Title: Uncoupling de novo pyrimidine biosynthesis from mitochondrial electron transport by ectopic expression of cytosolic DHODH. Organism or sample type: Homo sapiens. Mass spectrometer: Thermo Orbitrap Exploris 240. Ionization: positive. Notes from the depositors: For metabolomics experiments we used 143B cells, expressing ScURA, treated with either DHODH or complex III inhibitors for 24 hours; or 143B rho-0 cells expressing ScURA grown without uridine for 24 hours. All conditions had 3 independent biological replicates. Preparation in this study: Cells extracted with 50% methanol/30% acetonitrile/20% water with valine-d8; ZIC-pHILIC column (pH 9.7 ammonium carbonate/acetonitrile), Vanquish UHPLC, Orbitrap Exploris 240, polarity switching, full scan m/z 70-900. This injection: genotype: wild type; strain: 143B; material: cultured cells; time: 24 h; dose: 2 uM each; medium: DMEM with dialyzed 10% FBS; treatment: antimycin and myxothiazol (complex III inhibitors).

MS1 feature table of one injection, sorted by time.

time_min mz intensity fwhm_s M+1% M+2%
14.49 245.099 2.3e5 20 - -
14.49 111.712 1.8e5 12 - -
14.49 234.967 1.5e5 12 - -
14.51 583.811 1.1e6 16 - -
14.51 170.950 9.9e5 18 - -
14.51 61.424 8.0e5 21 - -
14.51 731.753 7.6e5 16 - -
14.51 708.314 7.2e5 14 - -
14.51 750.305 6.6e5 9 91 -
14.51 594.834 6.3e5 13 - -
14.51 466.843 6.2e5 14 - -
14.51 226.925 5.6e5 19 - -
14.51 689.775 4.7e5 10 - -
14.51 75.201 4.3e5 20 - -
14.51 845.278 4.2e5 10 - -
14.51 593.807 4.0e5 17 - -
14.51 615.313 3.7e5 13 - -
14.51 504.849 3.4e5 21 - -
14.51 753.749 3.4e5 6 - -
14.51 803.787 3.2e5 9 - -
14.51 171.063 3.1e5 28 - -
14.51 591.358 3.0e5 16 - -
14.51 91.422 2.7e5 13 - -
14.51 315.907 2.0e5 9 - -
14.51 94.866 1.5e5 12 - -
14.52 854.297 1.1e6 16 - -
14.52 527.887 1.0e6 23 - -
14.52 873.803 9.2e5 17 - -
14.52 709.785 9.1e5 9 - -
14.52 885.297 8.2e5 9 99 -
14.52 817.722 8.1e5 8 - -
14.52 781.305 7.2e5 18 92 -
14.52 477.847 6.8e5 11 - -
14.52 792.296 6.7e5 7 62 -
14.52 60.985 6.4e5 23 - -
14.52 168.941 6.2e5 20 - -
14.52 68.728 5.8e5 14 - -
14.52 824.767 5.7e5 16 - -
14.52 79.648 5.5e5 11 - -
14.52 582.340 5.3e5 15 - -
14.52 846.749 4.5e5 12 - -
14.52 357.909 3.8e5 15 - -
14.52 712.259 3.7e5 9 - -
14.52 719.305 3.7e5 20 - -
14.52 68.312 3.6e5 20 - -
14.52 102.974 3.4e5 20 - -
14.52 560.358 3.3e5 14 - -
14.52 741.287 3.1e5 15 - -
14.52 783.779 2.8e5 20 - -
14.52 398.841 2.5e5 20 - -
14.52 80.869 2.5e5 17 - -
14.52 657.304 2.5e5 15 - -
14.52 65.867 2.3e5 20 - -
14.52 67.874 2.2e5 22 - -
14.52 896.788 2.0e5 8 - -
14.54 801.314 1.1e6 14 - -
14.54 169.949 1.0e6 25 - -
14.54 621.857 9.6e5 7 - -
14.54 317.916 8.6e5 15 - -
14.54 784.735 7.3e5 11 - -
14.54 594.802 6.8e5 15 - -
14.54 72.759 6.8e5 20 - -
14.54 499.828 6.3e5 17 - -
14.54 435.855 6.3e5 17 - -
14.54 815.749 5.3e5 18 - -
14.54 604.322 4.7e5 7 - -
14.54 877.749 3.9e5 13 - -
14.54 706.341 3.8e5 11 - -
14.54 700.768 3.4e5 7 - -
14.54 446.826 3.3e5 16 - -
14.54 168.952 2.7e5 24 - -
14.54 77.644 2.7e5 17 - -
14.54 73.197 2.2e5 20 - -
14.54 592.788 2.1e5 19 - -
14.54 98.311 2.1e5 16 - -
14.54 76.203 2.1e5 15 - -
14.54 77.425 1.9e5 16 - -
14.54 197.115 1.7e5 13 - -
14.54 93.645 1.7e5 11 - -
14.54 69.314 1.3e5 6 - -
14.55 320.904 8.4e5 24 - -
14.55 655.332 8.3e5 15 - -
14.55 644.340 7.8e5 18 76 -
14.55 823.797 7.6e5 17 44 -
14.55 751.776 7.0e5 17 - -
14.55 517.865 5.7e5 7 - -
14.55 423.881 4.6e5 10 - -
14.55 88.979 4.3e5 19 - -
14.55 870.704 4.3e5 19 - -
14.55 761.296 4.2e5 19 - -
14.55 62.981 4.0e5 14 - -
14.55 866.732 3.9e5 15 - -
14.55 455.865 3.5e5 23 - -
14.55 105.988 3.4e5 14 - -
14.55 85.221 3.0e5 10 - -
14.55 70.755 2.9e5 19 - -
14.55 571.349 2.9e5 14 - -
14.55 659.277 2.7e5 10 - -
14.55 209.973 1.9e5 26 - -
14.55 71.538 1.7e5 16 - -
